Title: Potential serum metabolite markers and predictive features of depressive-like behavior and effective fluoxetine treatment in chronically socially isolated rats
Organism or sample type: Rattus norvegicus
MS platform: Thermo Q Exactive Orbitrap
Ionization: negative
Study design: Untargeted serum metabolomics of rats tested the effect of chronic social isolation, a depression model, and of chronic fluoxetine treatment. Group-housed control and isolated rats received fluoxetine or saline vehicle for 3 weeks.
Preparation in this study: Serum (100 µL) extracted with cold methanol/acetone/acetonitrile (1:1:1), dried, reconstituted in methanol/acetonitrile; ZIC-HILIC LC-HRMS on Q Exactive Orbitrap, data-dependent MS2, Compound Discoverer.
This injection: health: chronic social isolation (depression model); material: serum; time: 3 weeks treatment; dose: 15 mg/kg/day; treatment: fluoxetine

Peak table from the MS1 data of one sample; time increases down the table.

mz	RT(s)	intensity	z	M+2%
89.0481	30	9.1e3	-	-
138.0321	40	3.8e4	-	-
96.9590	51	5.8e4	-	-
307.1583	54	5.1e5	-	-
162.9834	58	4.7e5	-	-
333.2073	58	4.6e5	-	-
355.2048	58	3.9e5	-	-
223.1346	58	3.9e5	-	-
110.9771	58	3.6e5	-	-
297.2433	58	2.6e5	-	-
79.9563	58	2.6e5	-	-
355.0798	58	1.8e5	-	-
299.2590	58	1.5e5	-	-
178.8813	58	5.0e4	-	-
198.0237	58	3.6e4	-	-
172.8312	58	2.4e4	-	-
132.8691	61	5.5e5	-	-
121.0308	61	5.1e5	-	-
87.0093	61	5.0e5	-	-
499.2928	61	4.2e5	-	-
66.0097	61	4.0e5	-	-
115.0414	61	3.8e5	-	-
86.0001	61	3.8e5	-	-
143.0725	61	3.0e5	-	-
257.1760	61	2.9e5	-	-
134.8662	61	2.9e5	-	-
255.1604	61	2.8e5	-	-
179.0552	61	2.8e5	-	-
145.0519	61	2.7e5	-	-
231.9320	61	2.5e5	-	-
167.0722	61	2.3e5	-	-
183.1033	61	2.1e5	-	-
327.2176	61	2.0e5	-	-
169.0879	61	1.7e5	-	-
211.1346	61	1.7e5	-	-
269.1758	61	1.4e5	-	-
377.1997	61	1.3e5	-	-
163.9093	61	1.1e5	-	-
287.2228	61	1.1e5	-	-
128.0366	61	1.0e5	-	-
155.0726	61	8.7e4	-	-
347.1864	61	8.4e4	-	-
161.0465	61	8.3e4	-	-
134.8960	64	4.3e5	-	-
126.9372	64	4.0e5	-	-
116.9085	64	3.5e5	-	-
92.0352	64	3.4e5	-	-
118.9054	64	3.3e5	-	-
160.8430	64	3.2e5	-	-
162.8401	64	3.0e5	-	-
128.9343	64	2.7e5	-	-
116.9299	64	2.6e5	-	-
175.0620	64	2.5e5	-	-
96.0099	64	2.0e5	-	-
75.0090	64	1.6e5	-	-
857.5194	64	1.5e5	-	-
201.8027	64	1.4e5	-	-
135.9721	64	1.3e5	-	-
120.9025	64	1.2e5	-	-
372.0699	68	2.7e5	-	-
256.0651	68	1.8e5	-	-
183.0054	68	1.8e5	-	-
254.0802	68	5.4e4	-	-
204.1246	68	4.8e4	-	-
267.1193	68	2.2e4	-	-
430.1272	68	1.6e4	-	-
133.9931	68	1.5e4	-	-
281.0989	71	9.0e4	-	-
146.9672	71	8.3e4	-	-
138.0321	71	5.2e4	-	-
63.9925	71	2.7e4	-	-
61.9897	71	1.6e4	-	-
62.9853	71	1.2e4	-	-
121.0309	75	3.0e5	-	-
359.2229	75	3.0e5	-	-
185.0829	75	1.6e5	-	-
208.0655	75	5.7e4	-	-
261.0438	75	5.2e4	-	-
219.1072	75	4.7e4	-	-
172.0414	75	4.6e4	-	-
140.9876	75	2.4e4	-	-
281.0124	78	4.3e5	-	-
181.0880	78	3.7e5	-	-
414.2133	78	1.8e5	-	-
215.1295	78	1.7e5	-	-
171.0673	78	1.5e5	-	-
183.1034	78	1.2e5	-	-
388.1978	78	2.6e4	-	-
126.9063	78	1.9e4	-	-
437.2907	81	4.6e5	-	-
271.2277	81	3.2e5	-	-
225.1139	81	9.1e4	-	-
227.1296	81	9.0e4	-	-
391.2128	81	5.7e4	-	-
143.0724	85	5.4e5	-	-
83.0254	85	5.1e5	-	-
201.1139	85	4.2e5	-	-
367.2124	85	3.1e5	1	-
375.2176	85	2.7e5	-	-
141.0169	85	1.5e5	-	-
